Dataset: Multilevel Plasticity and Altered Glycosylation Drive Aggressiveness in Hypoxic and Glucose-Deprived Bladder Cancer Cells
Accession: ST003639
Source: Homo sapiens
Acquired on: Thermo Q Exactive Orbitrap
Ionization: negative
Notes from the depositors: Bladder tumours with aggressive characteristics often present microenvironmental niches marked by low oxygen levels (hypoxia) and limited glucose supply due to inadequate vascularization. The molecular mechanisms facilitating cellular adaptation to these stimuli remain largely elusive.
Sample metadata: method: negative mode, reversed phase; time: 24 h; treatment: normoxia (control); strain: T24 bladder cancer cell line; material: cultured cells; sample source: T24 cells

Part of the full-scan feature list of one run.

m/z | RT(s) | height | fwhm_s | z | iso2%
1048.6959 | 716 | 4.0e5 | 8 | 1 | -
154.9650 | 716 | 6.9e4 | 77 | - | -
217.8493 | 716 | 4.5e4 | 7 | - | -
359.2969 | 718 | 2.4e5 | 7 | - | -
125.8993 | 718 | 1.5e5 | 13 | - | -
669.4609 | 718 | 1.1e5 | 7 | - | -
337.1853 | 718 | 5.5e4 | 16 | - | -
406.2282 | 718 | 5.4e4 | 7 | - | -
533.2906 | 720 | 9.9e4 | 20 | - | -
223.0287 | 720 | 7.2e4 | 225 | - | -
146.9711 | 720 | 5.8e4 | 24 | - | -
703.5217 | 720 | 5.1e4 | 32 | - | -
397.2277 | 722 | 6.7e5 | 13 | 1 | -
269.2132 | 722 | 1.4e5 | 14 | - | -
572.4662 | 722 | 1.1e5 | 5 | - | -
116.9324 | 722 | 6.0e4 | 24 | - | -
313.0795 | 722 | 5.9e4 | 16 | - | -
182.9967 | 722 | 5.5e4 | 17 | - | -
522.3241 | 722 | 5.4e4 | 18 | - | -
143.9068 | 722 | 4.6e4 | 10 | - | -
291.2009 | 723 | 4.6e5 | 17 | 1 | -
507.2744 | 723 | 2.1e5 | 17 | 1 | -
459.3285 | 723 | 1.9e5 | 8 | 1 | -
339.3278 | 723 | 1.0e5 | 14 | - | -
557.2909 | 723 | 7.6e4 | 20 | - | -
774.5339 | 723 | 5.2e4 | 54 | - | -
441.2542 | 724 | 3.3e5 | 13 | 1 | -
197.0042 | 724 | 1.8e5 | 223 | - | -
128.9960 | 726 | 1.5e5 | 9 | - | -
158.9905 | 726 | 6.4e4 | 33 | - | -
230.1402 | 726 | 5.9e4 | 67 | - | -
366.9857 | 726 | 5.7e4 | 43 | - | -
365.3436 | 727 | 3.3e5 | 17 | 1 | -
140.9799 | 727 | 2.3e5 | 226 | - | -
349.2066 | 728 | 1.7e5 | 18 | - | -
653.3037 | 728 | 9.4e4 | 26 | - | -
172.9579 | 728 | 4.6e4 | 12 | - | -
182.9967 | 728 | 4.4e4 | 11 | - | -
241.2179 | 728 | 4.4e4 | 26 | - | -
367.3595 | 730 | 1.2e5 | 20 | - | -
133.0148 | 731 | 7.4e4 | 21 | - | -
486.2855 | 731 | 5.1e4 | 13 | - | -
191.9888 | 732 | 1.8e5 | 318 | - | -
125.8993 | 732 | 1.8e5 | 16 | - | -
388.2541 | 732 | 1.5e5 | 15 | 1 | -
529.3068 | 732 | 1.0e5 | 17 | - | -
307.1959 | 732 | 7.7e4 | 18 | - | -
273.0212 | 732 | 5.5e4 | 32 | - | -
831.5978 | 732 | 5.2e4 | 24 | - | -
778.5630 | 732 | 5.0e4 | 22 | - | -
116.9233 | 732 | 4.7e4 | 53 | - | -
573.3333 | 732 | 4.7e4 | 8 | - | -
160.0148 | 732 | 4.5e4 | 13 | - | -
146.0571 | 732 | 4.4e4 | 21 | - | -
806.5856 | 732 | 4.4e4 | 20 | - | -
112.9541 | 733 | 1.3e5 | 33 | - | -
295.2286 | 733 | 8.2e4 | 15 | - | -
229.9979 | 733 | 6.0e4 | 41 | - | -
132.9911 | 735 | 2.3e5 | 225 | - | -
129.9750 | 735 | 1.6e5 | 28 | - | -
145.0513 | 735 | 4.5e4 | 8 | - | -
393.3753 | 736 | 6.4e4 | 14 | - | -
668.0665 | 736 | 4.8e4 | 5 | - | -
156.9912 | 737 | 6.5e4 | 24 | - | -
219.1757 | 737 | 5.0e4 | 16 | - | -
143.9066 | 739 | 5.5e4 | 5 | - | -
146.9604 | 740 | 8.1e4 | 50 | - | -
150.0416 | 740 | 6.6e4 | 53 | - | -
180.0161 | 740 | 4.8e4 | 9 | - | -
203.0562 | 740 | 4.5e4 | 25 | - | -
368.2430 | 741 | 7.1e5 | 9 | 1 | -
379.2535 | 741 | 3.4e5 | 8 | - | -
666.0623 | 741 | 2.6e5 | 14 | 1 | -
459.3285 | 741 | 2.3e5 | 8 | 1 | -
138.9700 | 741 | 1.9e5 | 82 | - | -
319.2417 | 741 | 1.4e5 | 5 | - | -
420.3359 | 741 | 1.4e5 | 9 | - | -
254.0657 | 741 | 1.2e5 | 7 | - | -
127.9263 | 741 | 1.2e5 | 13 | - | -
341.2236 | 741 | 1.1e5 | 7 | - | -
199.0137 | 741 | 7.6e4 | 225 | - | -
352.2692 | 741 | 7.3e4 | 9 | - | -
505.3344 | 741 | 5.5e4 | 9 | - | -
156.9896 | 741 | 4.6e4 | 26 | - | -
329.2708 | 743 | 6.2e5 | 8 | 1 | -
567.5377 | 743 | 3.9e5 | 5 | 1 | -
235.9886 | 743 | 3.8e5 | 83 | - | -
174.0363 | 743 | 2.6e5 | 225 | - | -
467.2617 | 743 | 1.3e5 | 9 | - | -
589.5201 | 743 | 1.2e5 | 7 | - | -
152.9858 | 743 | 8.1e4 | 81 | - | -
196.8531 | 743 | 6.5e4 | 49 | - | -
265.0122 | 743 | 5.5e4 | 25 | - | -
188.0212 | 743 | 5.2e4 | 18 | - | -
163.9115 | 743 | 5.2e4 | 45 | - | -
595.2912 | 743 | 5.1e4 | 18 | - | -
384.2170 | 743 | 4.7e4 | 5 | - | -
199.0489 | 743 | 4.6e4 | 16 | - | -
773.5374 | 743 | 4.5e4 | 14 | - | -
142.9233 | 744 | 6.1e5 | 204 | - | -
127.9147 | 744 | 2.7e5 | 42 | - | -
429.3345 | 744 | 1.3e5 | 7 | - | -
402.3155 | 744 | 8.7e4 | 7 | - | -
619.2912 | 744 | 8.4e4 | 75 | - | -
118.0194 | 744 | 4.5e4 | 30 | - | -
351.2528 | 745 | 2.3e5 | 12 | 1 | -
412.3445 | 745 | 1.9e5 | 8 | - | -
128.9961 | 745 | 1.5e5 | 34 | - | -
194.8558 | 745 | 6.8e4 | 180 | - | -
182.9967 | 745 | 4.9e4 | 13 | - | -
166.9933 | 747 | 9.7e4 | 223 | - | -
146.0175 | 747 | 5.9e4 | 13 | - | -
491.3429 | 747 | 5.1e4 | 14 | - | -
391.3596 | 748 | 1.3e5 | 12 | - | -
116.9330 | 748 | 5.0e4 | 18 | - | -
394.2585 | 749 | 1.1e5 | 8 | - | -
188.9354 | 749 | 5.5e4 | 42 | - | -
420.2440 | 751 | 2.5e5 | 17 | 1 | -
217.0985 | 752 | 4.9e4 | 33 | - | -
143.9214 | 753 | 1.5e5 | 13 | - | -
165.0189 | 753 | 1.0e5 | 230 | - | -
522.3238 | 753 | 6.5e4 | 18 | - | -
152.0346 | 753 | 5.4e4 | 45 | - | -
554.4807 | 753 | 4.9e4 | 7 | - | -
153.8680 | 753 | 4.8e4 | 51 | - | -
483.2745 | 754 | 6.3e5 | 20 | 1 | -
571.4712 | 754 | 3.1e5 | 11 | - | -
114.9332 | 754 | 3.0e5 | 228 | - | -
305.2166 | 754 | 2.2e5 | 17 | - | -
597.3069 | 754 | 2.0e5 | 86 | 1 | -
544.4523 | 754 | 8.1e4 | 8 | - | -
353.2167 | 754 | 6.8e4 | 21 | - | -
224.8777 | 754 | 5.1e4 | 9 | - | -
150.0302 | 754 | 4.6e4 | 47 | - | -
381.2330 | 756 | 6.4e5 | 14 | 1 | -
321.2116 | 756 | 4.6e5 | 17 | 1 | -
572.4841 | 756 | 2.2e5 | 17 | 1 | 35
222.0061 | 756 | 9.5e4 | 28 | - | -
520.7139 | 756 | 8.4e4 | 33 | - | -
583.5156 | 756 | 6.3e4 | 13 | - | -
131.9896 | 756 | 4.8e4 | 20 | - | -
881.5224 | 756 | 4.5e4 | 22 | - | -
201.0165 | 756 | 4.5e4 | 54 | - | -
89.9467 | 757 | 6.9e4 | 70 | - | -
380.6869 | 758 | 8.0e4 | 11 | - | -
273.0213 | 758 | 5.4e4 | 32 | - | -
79.9379 | 758 | 5.1e4 | 24 | - | -
582.5124 | 760 | 1.6e5 | 16 | - | -
116.9331 | 760 | 6.7e4 | 14 | - | -
224.8777 | 760 | 6.2e4 | 8 | - | -
248.9685 | 761 | 7.5e4 | 14 | - | -
135.9523 | 761 | 6.4e4 | 22 | - | -
446.2597 | 762 | 4.1e5 | 22 | 1 | -
347.2274 | 762 | 1.5e5 | 17 | - | -
155.0013 | 762 | 1.2e5 | 154 | - | -
247.8828 | 762 | 5.9e4 | 39 | - | -
137.9320 | 764 | 1.4e5 | 39 | - | -
127.9473 | 764 | 8.9e4 | 84 | - | -
199.9152 | 764 | 6.5e4 | 25 | - | -
156.9910 | 764 | 6.1e4 | 16 | - | -
201.8767 | 765 | 6.6e5 | 51 | - | -
257.8384 | 766 | 8.6e4 | 39 | - | -
135.9518 | 766 | 7.6e4 | 8 | - | -
145.9081 | 766 | 5.0e4 | 24 | - | -
153.0048 | 766 | 4.7e4 | 21 | - | -
310.7933 | 768 | 3.7e5 | 34 | - | -
358.7395 | 768 | 1.4e5 | 33 | - | -
194.9058 | 768 | 1.4e5 | 58 | - | -
171.9001 | 768 | 1.4e5 | 83 | - | -
326.7673 | 768 | 1.1e5 | 29 | - | -
116.9333 | 768 | 7.1e4 | 21 | - | -
280.8170 | 768 | 6.8e4 | 29 | - | -
216.8540 | 768 | 6.1e4 | 42 | - | -
249.8219 | 768 | 5.4e4 | 38 | - | -
136.8979 | 768 | 4.9e4 | 130 | - | -
342.7653 | 769 | 7.2e5 | 34 | 1 | 32
176.8811 | 769 | 5.4e5 | 30 | - | -
258.8348 | 769 | 5.1e5 | 30 | - | -
180.0333 | 769 | 4.0e5 | 84 | - | -
901.5353 | 769 | 3.4e5 | 18 | 1 | 49
425.2594 | 769 | 3.1e5 | 16 | 1 | -
335.2968 | 769 | 2.6e5 | 8 | - | -
278.8210 | 769 | 2.5e5 | 38 | - | -
176.8727 | 769 | 2.4e5 | 29 | - | -
109.9411 | 769 | 2.4e5 | 21 | - | -
246.8487 | 769 | 2.4e5 | 35 | - | -
97.9116 | 769 | 2.2e5 | 32 | - | -
167.9427 | 769 | 2.1e5 | 45 | - | -
228.8580 | 769 | 1.6e5 | 35 | - | -
312.0977 | 769 | 1.6e5 | 5 | - | -
147.8924 | 769 | 1.4e5 | 42 | - | -
140.9855 | 769 | 1.4e5 | 115 | - | -
290.8072 | 769 | 1.3e5 | 33 | - | -
390.7118 | 769 | 1.0e5 | 28 | - | -
376.7334 | 769 | 9.3e4 | 32 | - | -
111.9365 | 769 | 9.0e4 | 25 | - | -
390.2699 | 769 | 8.5e4 | 16 | - | -
484.7121 | 769 | 8.4e4 | 33 | - | -
80.9556 | 769 | 8.2e4 | 35 | - | -
230.8746 | 769 | 8.2e4 | 33 | - | -
